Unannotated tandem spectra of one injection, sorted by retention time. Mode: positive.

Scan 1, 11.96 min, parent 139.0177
56.9655; 22
81.0704; 5
83.0496; 4
93.0703; 4
95.0859; 4
98.9845; 100
116.9948; 4
137.0456; 5
137.1072; 3

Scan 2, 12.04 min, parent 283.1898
57.0706; 34
69.0705; 53
71.0498; 100
81.0703; 39
83.0860; 67
89.0601; 43
95.0859; 42
97.1015; 50
109.1014; 30
163.0752; 61
181.0855; 38
195.1377; 36
247.1685; 36
265.1788; 50

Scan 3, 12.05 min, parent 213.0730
70.0660; 10
71.0583; 6
71.0960; 6
83.0863; 8
86.0968; 14
88.0761; 12
114.9451; 6
169.0779; 6
185.0037; 8
213.0730; 100

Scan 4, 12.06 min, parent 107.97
67.0548; 3
79.0547; 5
80.0581; 13
96.0529; 4
104.0578; 13
106.0734; 100

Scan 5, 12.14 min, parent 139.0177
56.9655; 17
74.0969; 3
81.0704; 5
93.0703; 4
95.0859; 3
98.9845; 100
116.9949; 5
137.0457; 5

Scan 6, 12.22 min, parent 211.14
86.0968; 9
150.0663; 20
168.0764; 100
169.0802; 6

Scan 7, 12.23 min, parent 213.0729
60.0887; 4
60.9160; 5
82.9309; 5
88.0759; 11
169.0792; 6
174.9834; 6
211.1425; 9
213.0729; 100

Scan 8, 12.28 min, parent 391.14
105.0337; 16
121.0648; 25
149.0230; 100
150.0263; 8
151.0208; 58
152.0241; 5
167.0334; 8

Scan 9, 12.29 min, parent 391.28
105.0337; 20
121.0648; 28
122.0681; 3
149.0231; 100
150.0264; 9
151.0209; 70
152.0242; 7
167.0336; 9

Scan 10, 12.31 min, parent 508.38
107.9670; 8
124.9998; 25
184.0729; 100
185.0759; 4
447.2738; 6
508.3749; 21

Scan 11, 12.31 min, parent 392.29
105.0337; 17
121.0648; 25
122.0681; 3
149.0231; 100
150.0263; 11
151.0208; 57
152.0244; 6
153.0164; 3
167.0335; 7

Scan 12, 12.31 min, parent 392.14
105.0337; 16
121.0648; 25
149.0231; 100
150.0264; 11
151.0209; 57
152.0242; 6
153.0163; 3
167.0335; 7

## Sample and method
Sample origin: Nostoc punctiforme
Mass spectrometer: Q Exactive
Preparation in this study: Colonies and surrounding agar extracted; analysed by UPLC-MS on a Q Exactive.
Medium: BG110 agar (no nitrogen)
Strain: ATCC 29133 (PCC 73102)
Extract: colony and surrounding agar
Genotype: wild type
Project: Nostoc punctiforme ATCC 29133
